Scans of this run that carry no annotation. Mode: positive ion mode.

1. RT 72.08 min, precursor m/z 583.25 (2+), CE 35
343.177 100
566.358 36
565.403 18
568.341 17
344.307 8
555.390 7
283.212 7
251.235 6
523.298 5
567.473 4
415.227 4
539.499 3
569.416 3
417.339 2

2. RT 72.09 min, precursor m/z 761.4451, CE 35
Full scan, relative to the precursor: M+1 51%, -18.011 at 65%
744.668 100
726.360 89
277.718 32
707.162 25
299.974 25
604.471 12

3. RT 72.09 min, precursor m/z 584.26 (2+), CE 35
343.178 100
566.359 30
344.261 17
567.380 15
565.427 14
568.346 14
569.444 8
283.243 6
251.140 5
555.404 5
523.372 4
415.287 3
284.202 3
252.241 2

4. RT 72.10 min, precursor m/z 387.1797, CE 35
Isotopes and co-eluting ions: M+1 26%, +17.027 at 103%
281.110 100
262.997 76
369.300 35
265.121 31
232.877 17
126.980 12
245.003 11
119.029 9
214.922 6
368.454 6
144.933 3
172.862 3
203.016 3
136.965 3

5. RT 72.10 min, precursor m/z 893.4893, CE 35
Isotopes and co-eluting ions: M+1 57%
858.278 100
406.159 30
876.491 20
628.376 20
356.214 17
385.398 16
478.132 14
732.260 4

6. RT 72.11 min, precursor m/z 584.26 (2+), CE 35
343.161 100
566.318 35
344.263 20
568.414 17
565.344 16
567.406 14
283.185 7
569.362 6
251.090 5
555.384 5
539.484 4
415.372 3
417.254 3
418.424 2

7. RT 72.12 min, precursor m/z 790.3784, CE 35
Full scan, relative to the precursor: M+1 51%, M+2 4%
772.431 100
721.098 29

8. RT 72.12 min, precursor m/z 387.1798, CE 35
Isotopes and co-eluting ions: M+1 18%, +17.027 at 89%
281.035 100
262.971 66
265.066 28
232.967 27
369.313 24
245.069 17
127.000 17
144.979 13
119.053 7
137.175 6
327.095 4
202.937 3
351.324 2
361.184 2

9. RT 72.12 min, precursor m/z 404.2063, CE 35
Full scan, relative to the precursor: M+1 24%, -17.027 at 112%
387.073 100
377.321 2
369.094 2
210.964 1
383.392 1
385.655 1
373.181 1
281.098 1

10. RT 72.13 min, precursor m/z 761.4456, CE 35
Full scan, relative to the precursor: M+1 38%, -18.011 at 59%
278.330 100
490.353 37
604.040 22

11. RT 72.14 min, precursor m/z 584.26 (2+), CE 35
343.191 100
566.372 33
344.250 18
568.328 16
565.451 15
567.422 12
569.376 7
283.089 6
251.147 6
555.262 4
415.213 3
539.483 3
284.229 2
523.441 2

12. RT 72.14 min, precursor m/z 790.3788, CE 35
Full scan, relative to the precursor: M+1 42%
373.063 100
363.383 87
771.737 68
647.098 67
658.330 66
749.890 32
525.725 26
408.049 25
703.565 24
699.583 21
772.416 14
230.073 9

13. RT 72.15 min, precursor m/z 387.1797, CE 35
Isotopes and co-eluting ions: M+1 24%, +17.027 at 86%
281.088 100
262.994 58
265.029 26
369.266 23
126.907 21
232.829 16
245.189 10
144.982 7
202.928 5
214.919 5
283.292 5
205.021 2
190.985 2
229.282 2

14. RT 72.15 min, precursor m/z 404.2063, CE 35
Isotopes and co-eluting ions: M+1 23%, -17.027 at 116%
387.208 100
369.013 2
351.384 1
268.905 1

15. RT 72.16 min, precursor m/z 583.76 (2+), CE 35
343.220 100
566.373 35
344.298 18
568.423 17
565.328 14
567.397 11
283.137 8
569.325 7
251.192 6
555.333 5
415.228 4
539.452 3
556.439 2
523.394 2

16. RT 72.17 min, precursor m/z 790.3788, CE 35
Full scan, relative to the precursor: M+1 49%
350.307 100
692.631 80
730.284 78
772.892 45
391.026 37
659.990 29

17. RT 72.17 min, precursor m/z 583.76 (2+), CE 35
343.193 100
566.347 33
565.356 16
344.198 16
568.392 15
567.443 13
283.134 9
569.378 6
555.421 5
251.220 5
284.212 4
417.261 3
523.445 3
415.339 3

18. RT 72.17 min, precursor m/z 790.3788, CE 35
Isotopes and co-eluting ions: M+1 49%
331.151 100
427.108 38
633.483 26
668.328 22
473.264 20
567.712 14

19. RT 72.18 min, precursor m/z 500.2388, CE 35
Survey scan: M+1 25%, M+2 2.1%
483.256 100
492.737 58
318.257 49
455.459 45
197.984 15
388.294 14
180.948 13
321.073 13
440.669 12

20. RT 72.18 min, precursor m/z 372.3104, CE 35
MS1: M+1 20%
313.208 100
211.022 33
354.251 6
144.117 2
137.007 2
193.046 1

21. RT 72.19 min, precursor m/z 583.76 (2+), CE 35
343.212 100
566.360 38
568.357 19
344.188 17
567.435 15
565.326 13
283.201 7
555.411 6
251.183 6
569.377 6
415.242 4
523.272 3
417.202 3
284.174 3

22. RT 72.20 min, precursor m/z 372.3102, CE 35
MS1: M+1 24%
313.283 100
211.101 28
354.374 3
353.243 3
279.257 1

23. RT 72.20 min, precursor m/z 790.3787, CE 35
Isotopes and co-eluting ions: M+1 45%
773.285 100
658.745 31
772.441 14

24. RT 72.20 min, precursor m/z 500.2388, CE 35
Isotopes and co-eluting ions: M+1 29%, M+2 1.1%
483.308 100
429.972 58
482.437 53
418.897 49
388.225 35
216.249 32
402.275 26
386.987 20
465.160 14
413.224 9

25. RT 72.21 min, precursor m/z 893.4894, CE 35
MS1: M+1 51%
822.995 100
714.670 32
776.317 24
697.309 24
568.045 23
797.766 20
549.786 12

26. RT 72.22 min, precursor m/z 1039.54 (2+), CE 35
1933.566 100
1952.712 46
1975.991 45
1989.839 36
1994.367 29
1896.530 22
1979.240 19
1963.399 16
1938.489 16
1872.589 13
1972.288 12
1845.196 12
1981.680 11
1960.225 10

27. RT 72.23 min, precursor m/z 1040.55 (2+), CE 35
1998.510 100
1995.766 88
1983.936 84
1953.586 69
1952.474 46
1997.414 26
1903.266 24
1992.642 22
1980.228 18
1956.923 16
1899.948 16
1963.519 12
1867.923 12
1935.659 12

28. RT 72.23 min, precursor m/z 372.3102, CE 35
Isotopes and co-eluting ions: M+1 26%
313.251 100
210.968 31
354.433 4
136.977 2
144.088 1
262.034 1
183.214 1
193.213 1
307.838 1

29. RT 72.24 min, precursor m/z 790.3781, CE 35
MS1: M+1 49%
403.866 100
504.661 78
606.556 73

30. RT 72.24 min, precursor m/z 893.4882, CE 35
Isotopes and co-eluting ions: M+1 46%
733.302 100
776.816 82
652.059 71
771.304 69
339.651 55
876.130 52
828.880 51
877.640 51
875.406 42
507.746 39
506.317 28
812.402 26
470.165 24
600.400 16

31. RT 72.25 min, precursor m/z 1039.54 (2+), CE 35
1990.600 100
1951.657 56
1936.968 48
1966.172 48
1969.727 43
1998.833 28
1994.915 27
1855.519 26
1968.990 23
1930.027 22
1971.183 17
1922.865 16
1988.869 14
1974.961 13

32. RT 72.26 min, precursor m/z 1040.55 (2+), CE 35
1989.135 100
1952.780 67
1983.099 44
1941.286 21
1885.900 16
1947.886 13
1962.322 11
1980.511 9
1964.388 9
1943.646 8
1976.275 7
1997.240 6
1907.160 6
1931.685 4

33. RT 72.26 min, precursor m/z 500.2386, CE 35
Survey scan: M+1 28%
375.283 100
483.375 57
479.188 57
388.390 39
320.324 36
184.007 34
441.500 29
367.212 29
370.345 23
217.045 21
293.125 21
257.102 19
239.107 13
482.227 11

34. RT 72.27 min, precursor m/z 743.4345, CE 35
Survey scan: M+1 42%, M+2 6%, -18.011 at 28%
726.454 100
482.775 58
506.207 45
661.514 42
424.465 34
600.683 21
599.561 13
233.041 11
571.553 7
432.897 6

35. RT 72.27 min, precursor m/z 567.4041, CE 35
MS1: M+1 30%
549.420 100
423.438 79
401.324 54
495.084 54
343.077 48
553.346 43
548.698 35
344.207 34
531.351 27
402.325 26
539.556 19
237.077 18
508.738 17
509.537 16

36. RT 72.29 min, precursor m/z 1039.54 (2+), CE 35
1904.070 100
1987.661 96
1875.046 61
1984.885 58
1914.892 54
1957.078 46
1979.046 35
1980.079 33
1970.199 27
1924.984 24
1888.074 22
1972.257 22
1982.030 20
1964.068 18

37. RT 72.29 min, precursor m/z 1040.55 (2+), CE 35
1969.574 100
1984.530 44
1970.243 25
1995.603 24
1941.202 20
1990.915 18
1921.031 16
1993.765 12
1996.498 11
1985.364 10
1947.112 10
1975.698 10
1965.662 8
1968.892 5

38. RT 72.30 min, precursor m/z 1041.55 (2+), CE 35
1992.135 100
1966.693 44
1971.892 35
1982.858 33
1928.886 31
1871.438 27
1912.186 23
1971.261 23
1968.585 20
1961.962 18
1998.914 16
1925.100 14
1990.342 13
1994.035 12

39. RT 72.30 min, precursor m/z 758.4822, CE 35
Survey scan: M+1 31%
640.241 100
330.510 72
739.872 50
596.506 36

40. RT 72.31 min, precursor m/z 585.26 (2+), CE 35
344.218 100
343.224 90
567.352 66
566.307 33
569.371 29
568.343 19
345.253 17
283.176 11
556.435 9
570.371 7
524.334 5
251.147 5
252.164 5
284.183 5

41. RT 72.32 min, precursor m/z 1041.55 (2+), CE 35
1998.383 100
1971.898 55
1978.712 53
1935.197 45
1995.144 36
1952.870 32
1997.093 27
1957.974 24
1889.696 23
1979.529 21
1992.780 17
1930.572 13
1883.735 12
1985.259 12

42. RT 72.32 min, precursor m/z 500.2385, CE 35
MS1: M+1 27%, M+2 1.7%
386.958 100
482.089 99
481.122 83
369.259 72
267.216 64
317.115 63
429.428 56
342.345 56
469.417 43
437.463 40
392.794 29
464.347 25
483.386 17
277.924 12

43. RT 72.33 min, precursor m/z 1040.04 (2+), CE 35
1936.254 100
1985.954 67
1999.511 42
1813.242 41
1942.141 27
1982.329 22
1990.733 21
1939.926 15
1961.671 14
1951.841 12
1925.007 9
1887.207 9
1930.629 7
1995.023 7

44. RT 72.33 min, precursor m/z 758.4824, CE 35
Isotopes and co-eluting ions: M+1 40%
740.420 100
609.414 71
664.250 62
370.764 52
593.369 49
595.148 41
697.418 39
547.503 30
722.525 22
444.384 11
688.572 10
584.309 9

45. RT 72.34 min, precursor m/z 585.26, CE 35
344.203 100
343.229 91
567.389 58
569.325 33
566.438 30
568.374 23
345.225 14
283.199 13
570.372 12
556.420 10
284.147 8
565.703 6
416.268 6
251.185 5

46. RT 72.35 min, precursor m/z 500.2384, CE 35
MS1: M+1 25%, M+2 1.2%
482.053 100
357.324 73
482.914 72
256.210 67
369.057 53
387.236 37
355.380 24
469.536 22
150.133 7

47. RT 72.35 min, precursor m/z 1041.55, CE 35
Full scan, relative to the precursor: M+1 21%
1014.250 100
909.519 15
1009.148 15

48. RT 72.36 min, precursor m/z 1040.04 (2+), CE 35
1938.206 100
1929.485 72
1930.437 72
1996.797 47
1991.800 46
1972.476 39
1998.444 38
1987.034 36
1894.846 36
1977.255 33
1990.348 30
1974.958 25
1956.301 23
1969.254 18

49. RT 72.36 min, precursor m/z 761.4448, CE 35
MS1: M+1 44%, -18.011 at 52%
705.458 100
245.300 84
545.159 81
697.146 58
725.210 55
565.817 55
744.637 42
610.952 36

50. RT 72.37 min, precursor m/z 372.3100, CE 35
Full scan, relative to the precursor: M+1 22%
314.315 100
313.205 96
211.056 35
355.175 31
212.009 18
294.883 3
341.052 3
136.990 2
330.984 2
265.308 2
295.982 2
229.124 2
280.236 1
122.998 1

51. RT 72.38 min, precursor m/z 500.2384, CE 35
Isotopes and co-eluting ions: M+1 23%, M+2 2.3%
387.260 100
481.035 85
490.710 75
482.393 56
219.159 46
441.078 41
367.343 34
385.243 34
468.846 33
215.866 29
483.120 28
394.837 25
266.994 25
473.368 22

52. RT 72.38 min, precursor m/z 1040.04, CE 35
456.248 100
907.504 98
605.243 66
909.560 40
954.017 24
547.974 20
906.345 17

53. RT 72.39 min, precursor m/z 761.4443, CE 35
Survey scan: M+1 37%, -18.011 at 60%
743.536 100
424.843 74
384.372 73
742.579 54
700.221 48
537.365 30
648.297 22
208.790 18

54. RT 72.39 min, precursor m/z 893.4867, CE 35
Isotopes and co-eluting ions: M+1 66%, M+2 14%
857.090 100
875.258 74
457.383 69
875.898 56
646.645 51
740.488 42
362.895 35
874.624 15

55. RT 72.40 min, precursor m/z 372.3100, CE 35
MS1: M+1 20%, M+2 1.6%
313.210 100
314.298 36
210.964 31
212.104 13
355.385 3
193.097 2
229.229 2
144.023 2
136.972 1

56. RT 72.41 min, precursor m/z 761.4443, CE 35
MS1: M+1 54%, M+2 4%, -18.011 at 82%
328.694 100
708.322 73
387.769 34
443.477 28
744.804 22
269.894 22
717.564 22
692.409 20
713.314 20
545.277 20
725.549 20
687.130 20
497.428 19
268.826 17

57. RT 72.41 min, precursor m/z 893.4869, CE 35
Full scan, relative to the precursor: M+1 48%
682.639 100
386.861 19
856.442 16

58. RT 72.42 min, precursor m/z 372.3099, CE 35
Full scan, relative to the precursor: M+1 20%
314.301 100
313.204 77
210.980 32
355.295 20
211.902 13
328.219 5
285.064 4
181.177 4
308.133 4
215.111 4
144.120 4
190.948 3
295.747 3
337.363 3

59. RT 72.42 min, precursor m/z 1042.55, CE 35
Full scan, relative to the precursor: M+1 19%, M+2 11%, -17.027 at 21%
1026.098 100
1024.169 38
622.581 19
729.483 15
700.402 14
608.401 9
910.851 5

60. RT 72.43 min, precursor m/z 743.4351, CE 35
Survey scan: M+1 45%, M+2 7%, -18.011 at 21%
610.696 100
724.799 88
725.637 61
599.500 56
681.673 47
457.477 44
664.669 44
343.020 32
353.364 29
309.363 23
684.129 22
679.579 22
595.356 19
678.356 17

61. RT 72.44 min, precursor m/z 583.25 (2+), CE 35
343.182 100
566.361 38
568.376 18
565.372 18
344.313 11
283.215 9
523.440 6
555.381 6
569.333 5
567.384 5
539.443 4
251.185 4
415.420 4
417.366 2

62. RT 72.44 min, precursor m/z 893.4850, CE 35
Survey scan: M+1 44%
863.351 100
812.420 73
445.198 35
875.219 29
254.896 22
629.866 19
851.142 18
855.266 16
769.087 14
780.260 10
876.094 9
749.231 7
635.143 5
636.601 4

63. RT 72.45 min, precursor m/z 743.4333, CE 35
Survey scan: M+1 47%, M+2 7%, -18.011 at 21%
599.522 100
706.606 91
652.816 50
306.365 39
699.210 37
627.303 24
654.331 21
356.373 16
355.213 16
381.118 12
228.924 9
643.686 7
581.541 7
613.539 6

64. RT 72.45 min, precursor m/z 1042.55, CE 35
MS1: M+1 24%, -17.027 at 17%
861.593 100
566.156 24
986.435 11
890.273 9

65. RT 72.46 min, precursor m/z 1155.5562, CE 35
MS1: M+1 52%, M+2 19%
1106.192 100
993.477 87
1078.626 35
1136.598 34
925.303 34
1110.920 23
597.449 23
480.816 13
735.837 10
519.956 10
583.492 9

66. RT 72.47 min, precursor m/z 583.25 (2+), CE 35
343.176 100
566.368 36
568.419 21
565.409 16
344.292 8
555.352 7
283.163 7
251.089 6
523.504 4
569.446 3
567.327 3
402.139 2
415.390 2
430.373 2

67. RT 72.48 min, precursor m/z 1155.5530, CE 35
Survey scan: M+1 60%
737.529 100
811.363 9
510.431 8

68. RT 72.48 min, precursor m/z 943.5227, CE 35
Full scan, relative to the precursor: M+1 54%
930.631 100
621.578 74
927.884 62
829.651 18
343.274 16
365.417 14
815.253 13
604.933 10
629.233 10
906.997 7
863.617 6
781.251 3
922.871 3

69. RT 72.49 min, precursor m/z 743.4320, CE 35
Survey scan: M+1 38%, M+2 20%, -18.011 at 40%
724.868 100
523.566 61
707.501 58
693.961 54
583.778 53
714.845 53
670.072 52
725.482 47
599.494 40
594.814 31
691.793 29
543.131 27
596.811 26
679.572 25

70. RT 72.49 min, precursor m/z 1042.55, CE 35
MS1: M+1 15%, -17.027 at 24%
827.543 100
731.435 94
758.085 65
1018.654 26
745.092 20
832.698 18
962.888 15

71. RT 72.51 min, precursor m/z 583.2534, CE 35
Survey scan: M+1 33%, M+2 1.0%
343.172 100
566.306 38
568.392 19
565.368 18
251.199 9
283.165 7
567.350 7
344.205 7
523.418 7
415.284 5
555.446 4
417.262 4
539.470 4
522.817 3

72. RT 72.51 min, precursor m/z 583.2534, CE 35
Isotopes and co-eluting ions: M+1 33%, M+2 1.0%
343.171 100
566.335 28
568.298 27
344.264 19
565.327 16
567.311 14
569.298 8
555.442 8
283.273 6
251.098 6
402.191 4
416.353 3
523.203 2
418.213 2

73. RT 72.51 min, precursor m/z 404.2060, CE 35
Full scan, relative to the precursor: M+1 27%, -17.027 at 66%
387.173 100
355.119 47
337.284 12
373.088 4
344.094 2
328.083 2
369.233 2
307.314 2
355.774 2
361.230 2
341.338 2
241.171 2
376.177 1
334.785 1

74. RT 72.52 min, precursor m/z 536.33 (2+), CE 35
518.366 100
500.447 18
184.026 10
643.841 5
527.677 3
494.601 3
436.456 2
460.890 2
601.051 2
386.919 2
289.334 2
378.443 2
507.462 1
616.616 1

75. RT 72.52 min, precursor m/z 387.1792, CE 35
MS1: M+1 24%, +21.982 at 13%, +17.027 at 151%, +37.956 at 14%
281.028 100
263.128 59
369.254 57
351.189 45
255.253 22
370.365 21
242.987 19
265.188 19
356.184 19
241.251 17
135.066 16
137.129 14
118.979 14
311.332 13

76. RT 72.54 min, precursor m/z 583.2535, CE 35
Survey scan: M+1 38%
343.207 100
566.385 37
565.398 19
568.337 17
344.326 16
567.347 12
283.145 9
569.434 6
251.144 5
555.407 5
415.273 4
523.220 4
402.299 4
284.162 3

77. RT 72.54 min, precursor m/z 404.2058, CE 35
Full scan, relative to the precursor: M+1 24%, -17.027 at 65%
387.170 100
355.167 57
337.191 24
386.397 13
341.016 8
385.249 4
373.094 4
327.706 3
136.838 3
295.190 3
401.168 3
367.146 2
232.078 2
375.162 2

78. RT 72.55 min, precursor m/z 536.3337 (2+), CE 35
518.475 100
184.120 11
500.233 4
438.532 2
386.981 2
281.204 2
389.253 2
417.127 1
430.455 1

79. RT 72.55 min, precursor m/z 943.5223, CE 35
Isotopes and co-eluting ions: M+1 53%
763.585 100
579.239 99
869.264 81
898.891 63
655.168 61
793.286 58
308.884 38
689.448 28

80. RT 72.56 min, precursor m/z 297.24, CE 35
279.232 100
261.264 6
239.150 5
197.055 4
255.078 3
211.185 2
243.042 2
171.038 2
287.713 2
201.190 1
109.148 1
183.173 1

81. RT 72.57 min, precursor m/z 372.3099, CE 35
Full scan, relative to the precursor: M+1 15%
313.222 100
211.001 26
354.295 12
353.262 3
355.355 2
280.196 2
123.077 1
323.159 1
109.035 1

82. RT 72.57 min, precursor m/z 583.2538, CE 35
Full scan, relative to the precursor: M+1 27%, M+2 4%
343.243 100
566.462 37
344.268 28
565.427 24
569.492 17
567.481 16
568.299 13
283.254 9
251.062 8
555.296 7
523.043 5
402.245 5
239.295 5
400.344 4

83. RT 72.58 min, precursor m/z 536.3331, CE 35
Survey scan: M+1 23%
518.369 100
184.047 15
500.434 8
462.438 2
271.274 1
166.065 1
436.042 1
491.183 1
445.375 1
431.331 1
415.870 1
424.011 1

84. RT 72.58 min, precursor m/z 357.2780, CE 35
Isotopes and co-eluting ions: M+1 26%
339.265 100
275.252 29
221.143 26
321.332 17
189.135 16
247.197 16
175.061 14
135.080 11
257.172 11
243.233 9
261.203 9
161.098 9
215.203 9
203.135 9

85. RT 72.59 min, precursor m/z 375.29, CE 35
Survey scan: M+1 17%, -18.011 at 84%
357.333 100
339.229 13
211.252 4
262.064 3
221.091 2

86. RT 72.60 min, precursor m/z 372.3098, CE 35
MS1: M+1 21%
313.280 100
211.100 34
354.371 8
353.305 2
280.303 2
179.073 2
327.365 1
136.996 1
355.213 1

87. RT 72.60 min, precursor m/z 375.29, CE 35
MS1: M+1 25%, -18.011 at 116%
357.259 100
358.072 17
366.016 11
339.319 7
221.032 7
237.224 7
217.244 7
314.231 6
291.315 6
347.166 6
262.236 5
216.002 5
138.954 4
211.121 4

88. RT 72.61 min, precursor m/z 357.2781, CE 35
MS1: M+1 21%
339.195 100
275.212 30
221.061 20
321.241 19
261.080 17
229.200 14
161.057 13
189.217 11
175.020 11
247.185 11
135.086 8
207.209 6
293.154 6
201.214 6

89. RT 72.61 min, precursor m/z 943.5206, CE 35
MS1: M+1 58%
934.073 100
781.487 67
611.252 62
907.065 61
458.932 61
848.150 59
884.168 56
723.138 53
898.938 45
494.485 41
797.090 40
878.544 39
908.046 34
883.125 16

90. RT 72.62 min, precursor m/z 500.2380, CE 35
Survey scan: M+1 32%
369.341 100
492.434 97
297.167 74
447.531 48
440.846 41
483.241 38
388.296 35
465.133 32
300.128 30
329.319 29
242.095 29
452.724 26
257.147 26
309.285 25

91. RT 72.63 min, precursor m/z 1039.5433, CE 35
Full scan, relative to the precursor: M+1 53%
660.482 100
995.998 93
842.469 83
1022.393 70
1005.667 53
990.201 27

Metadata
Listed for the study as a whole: food metagenome, blank sample
Mass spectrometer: LTQ-FT (Thermo Fisher Scientific)
Run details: food: Pork hum; organism: food metagenome
Study: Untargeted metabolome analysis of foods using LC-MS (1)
